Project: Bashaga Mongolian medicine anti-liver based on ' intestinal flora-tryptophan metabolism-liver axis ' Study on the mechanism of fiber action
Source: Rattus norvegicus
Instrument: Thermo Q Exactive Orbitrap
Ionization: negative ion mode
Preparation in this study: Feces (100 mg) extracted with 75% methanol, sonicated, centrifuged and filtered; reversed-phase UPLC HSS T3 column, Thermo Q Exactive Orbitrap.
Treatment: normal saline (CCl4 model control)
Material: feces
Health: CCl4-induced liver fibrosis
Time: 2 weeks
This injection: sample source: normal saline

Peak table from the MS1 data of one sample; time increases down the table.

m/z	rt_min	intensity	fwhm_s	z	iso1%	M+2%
567.2639	4.25	1.8e5	9	1	28	-
176.8360	4.25	1.6e5	15	-	-	-
178.8332	4.25	1.4e5	31	-	-	-
473.2907	4.25	1.1e5	11	-	-	-
519.3326	4.25	1.1e5	11	-	-	-
445.1138	4.25	8.9e4	13	-	-	-
485.2908	4.25	7.9e4	11	-	-	-
545.2793	4.25	7.8e4	9	-	-	-
237.1127	4.25	7.5e4	9	-	-	-
259.8163	4.25	5.7e4	11	-	-	-
357.2284	4.25	5.5e4	22	-	-	-
158.8457	4.25	4.7e4	26	-	-	-
407.1576	4.25	4.5e4	9	-	-	-
465.2859	4.25	4.4e4	18	-	-	-
221.8421	4.25	4.2e4	24	-	-	-
241.7576	4.25	3.5e4	20	-	-	-
170.8324	4.25	3.3e4	11	-	-	-
397.1687	4.25	3.2e4	11	-	-	-
265.1445	4.29	3.9e5	11	-	-	-
815.5673	4.29	3.6e5	7	-	-	-
475.2680	4.29	2.4e5	11	-	-	-
299.0561	4.29	1.5e5	9	-	-	-
409.2861	4.29	1.2e5	11	-	-	-
438.1775	4.29	9.2e4	9	-	-	-
357.2647	4.29	8.0e4	18	-	-	-
439.1797	4.29	4.5e4	11	-	-	-
551.1935	4.29	3.8e4	13	-	-	-
444.2607	4.29	3.6e4	13	-	-	-
473.2753	4.29	2.9e4	26	-	-	-
434.2398	4.29	1.9e4	11	-	-	-
373.1690	4.33	2.5e5	15	1	21	-
491.1198	4.33	1.7e5	9	-	-	-
224.8031	4.33	1.4e5	13	-	-	-
323.1862	4.33	1.4e5	13	-	-	-
435.2871	4.33	8.4e4	13	-	-	-
451.3060	4.33	5.9e4	13	-	-	-
162.0669	4.33	2.6e4	22	-	-	-
145.0507	4.33	2.4e4	72	-	-	-
163.0391	4.33	2.2e4	20	-	-	-
501.3226	4.36	1.7e5	9	-	-	-
611.2133	4.36	1.5e5	9	-	-	-
565.2487	4.36	9.0e4	9	-	-	-
361.2024	4.36	7.4e4	22	-	-	-
525.2891	4.36	7.2e4	11	-	-	-
544.3127	4.36	5.1e4	17	-	-	-
239.1287	4.36	4.3e4	20	-	-	-
372.2476	4.36	4.1e4	15	-	-	-
285.6141	4.36	3.4e4	9	-	-	-
417.2645	4.36	1.9e4	13	-	-	-
553.3199	4.40	2.9e5	9	-	-	-
392.1830	4.40	1.1e5	13	-	-	-
413.2006	4.40	1.1e5	15	-	-	-
459.0934	4.40	8.0e4	7	-	-	-
163.0615	4.40	3.9e4	37	-	-	-
164.0456	4.40	3.7e4	11	-	-	-
565.2839	4.44	2.6e5	15	1	40	-
106.0398	4.44	1.8e5	57	-	-	-
453.2346	4.44	1.3e5	6	-	-	-
581.2026	4.44	9.7e4	11	-	-	-
597.2343	4.44	7.2e4	6	-	-	-
459.2751	4.44	7.0e4	9	-	-	-
314.1209	4.44	6.6e4	20	-	-	-
500.2985	4.44	6.5e4	9	-	-	-
379.2493	4.44	5.0e4	13	-	-	-
675.3063	4.44	5.0e4	9	-	-	-
385.1684	4.44	5.0e4	31	-	-	-
122.0235	4.44	4.8e4	63	-	-	-
553.3743	4.44	3.8e4	17	-	-	-
105.9591	4.44	3.5e4	28	-	-	-
509.3480	4.44	2.9e4	13	-	-	-
211.1334	4.47	1.6e5	11	-	-	-
369.0909	4.47	9.4e4	9	-	-	-
554.7187	4.47	3.6e4	24	-	-	-
278.8532	4.47	3.6e4	31	-	-	-
191.0568	4.47	1.7e4	11	-	-	-
503.3383	4.51	2.7e5	11	1	33	-
339.1271	4.51	5.4e4	9	-	-	-
394.2445	4.51	5.4e4	13	-	-	-
393.2648	4.51	4.0e4	9	-	-	-
248.9217	4.51	1.9e4	20	-	-	-
409.1724	4.54	2.9e5	11	-	-	-
415.2162	4.54	1.9e5	9	-	-	-
359.2804	4.54	1.5e5	15	-	-	-
540.3077	4.54	1.4e5	9	-	-	-
287.0926	4.54	1.4e5	9	-	-	-
299.1865	4.54	1.1e5	9	-	-	-
379.2127	4.54	8.7e4	9	-	-	-
286.6222	4.54	8.5e4	15	-	-	-
399.2372	4.54	8.0e4	26	-	-	-
481.3170	4.54	7.0e4	13	-	-	-
535.2735	4.54	6.5e4	11	-	-	-
369.1377	4.54	6.4e4	7	-	-	-
401.2001	4.54	6.2e4	11	-	-	-
327.1813	4.54	5.8e4	9	-	-	-
333.2072	4.54	5.1e4	7	-	-	-
335.2229	4.54	4.8e4	20	-	-	-
478.3258	4.54	3.8e4	26	-	-	-
559.3488	4.54	2.9e4	17	-	-	-
395.2074	4.54	2.2e4	20	-	-	-
365.2332	4.58	1.1e5	9	-	-	-
476.2710	4.58	5.9e4	9	-	-	-
596.1925	4.58	4.7e4	9	-	-	-
350.2055	4.58	3.0e4	22	-	-	-
263.8663	4.58	3.0e4	15	-	-	-
126.0297	4.58	1.4e4	11	-	-	-
911.5004	4.62	3.4e5	9	1	45	-
465.3221	4.62	1.8e5	17	1	25	-
855.4741	4.62	1.6e5	11	1	42	-
815.5673	4.62	1.5e5	7	-	-	-
280.6223	4.62	1.3e5	15	-	-	-
569.3150	4.62	1.1e5	22	1	48	-
517.3169	4.62	1.0e5	11	-	-	-
391.2493	4.62	5.3e4	9	-	-	-
469.2807	4.62	4.2e4	17	-	-	-
231.1599	4.62	4.0e4	11	-	-	-
443.2572	4.62	3.9e4	7	-	-	-
236.0781	4.62	3.7e4	9	-	-	-
501.3054	4.62	2.4e4	15	-	-	-
293.1395	4.65	8.3e4	9	-	-	-
308.1196	4.65	7.8e4	22	-	-	-
466.3008	4.65	5.2e4	9	-	-	-
415.2340	4.65	3.8e4	9	-	-	-
539.3048	4.69	3.6e5	24	-	-	-
795.4532	4.69	3.2e5	9	1	46	15
521.3486	4.69	1.4e5	11	1	35	-
415.1797	4.69	1.1e5	13	-	-	-
257.1759	4.69	9.2e4	9	-	-	-
523.2737	4.69	6.3e4	20	-	-	-
337.2022	4.69	5.5e4	11	-	-	-
465.2858	4.69	2.8e4	15	-	-	-
318.7372	4.69	2.3e4	22	-	-	-
335.1867	4.69	1.7e4	17	-	-	-
229.1806	4.69	1.7e4	11	-	-	-
506.3202	4.69	1.5e4	17	-	-	-
209.9184	4.69	1.5e4	22	-	-	-
399.1846	4.73	2.8e5	11	1	22	-
253.1444	4.73	2.3e5	22	1	15	-
498.2896	4.73	1.2e5	11	-	-	-
241.1443	4.73	6.6e4	17	-	-	-
323.1532	4.73	4.8e4	11	-	-	-
263.1288	4.73	4.0e4	9	-	-	-
309.1272	4.73	3.8e4	9	-	-	-
265.1444	4.73	3.4e4	9	-	-	-
339.2175	4.73	2.9e4	17	-	-	-
611.3443	4.73	2.8e4	20	-	-	-
408.7885	4.73	2.1e4	17	-	-	-
120.0555	4.73	2.0e4	31	-	-	-
115.0387	4.73	1.9e4	17	-	-	-
407.2443	4.73	1.4e4	22	-	-	-
307.1188	4.76	1.3e5	11	-	-	-
343.1188	4.76	6.0e4	15	-	-	-
179.9354	4.76	2.7e4	37	-	-	-
308.6212	4.76	2.3e4	13	-	-	-
169.8866	4.76	1.8e4	20	-	-	-
291.6142	4.76	1.8e4	13	-	-	-
579.2632	4.80	3.4e5	9	1	34	-
565.2838	4.80	1.8e5	15	1	35	-
291.1239	4.80	1.1e5	15	-	-	-
225.0554	4.80	1.0e5	11	-	-	-
396.2159	4.80	8.8e4	9	1	32	-
306.8157	4.80	5.9e4	46	-	-	-
498.2501	4.80	5.5e4	13	-	-	-
279.7966	4.80	5.1e4	48	-	-	-
352.2212	4.80	2.3e4	24	-	-	-
553.3392	4.80	2.1e4	31	-	-	-
313.2385	4.83	3.3e5	11	1	25	-
377.2004	4.83	2.9e5	11	1	19	-
765.4424	4.83	2.7e5	9	1	47	-
471.2423	4.83	1.8e5	22	1	31	-
327.1812	4.83	1.6e5	9	-	-	-
292.6222	4.83	7.1e4	20	-	-	-
485.3273	4.83	6.7e4	9	1	38	-
112.9980	4.83	5.8e4	244	-	-	-
385.2051	4.83	5.3e4	20	-	-	-
227.1284	4.83	5.1e4	11	-	-	-
237.1129	4.83	4.6e4	17	-	-	-
315.6289	4.83	4.1e4	24	-	-	-
497.3487	4.83	3.8e4	55	-	-	-
493.3534	4.83	3.4e4	20	-	-	-
543.2628	4.83	3.0e4	13	-	-	-
553.3199	4.87	3.6e5	11	1	37	-
503.3380	4.87	2.6e5	13	1	41	-
383.9569	4.87	2.4e5	9	-	-	-
381.9598	4.87	2.4e5	9	-	-	-
315.1092	4.87	1.7e5	20	2	28	-
543.3117	4.87	1.3e5	15	-	-	-
357.2647	4.87	8.1e4	17	-	-	-
289.7436	4.87	7.9e4	46	-	-	-
397.1684	4.87	5.9e4	22	-	-	-
511.2734	4.87	5.6e4	13	-	-	-
807.3225	4.87	3.9e4	11	-	-	-
199.0968	4.87	3.6e4	11	-	-	-
529.3381	4.87	3.3e4	15	-	-	-
636.2457	4.87	3.1e4	11	-	-	-
197.8159	4.87	3.1e4	24	-	-	-
337.2386	4.87	2.8e4	15	-	-	-
471.2589	4.87	1.7e4	13	-	-	-
467.3129	4.91	1.9e5	9	-	-	-
387.2540	4.91	1.8e5	9	-	-	-
433.2592	4.91	1.4e5	11	-	-	-
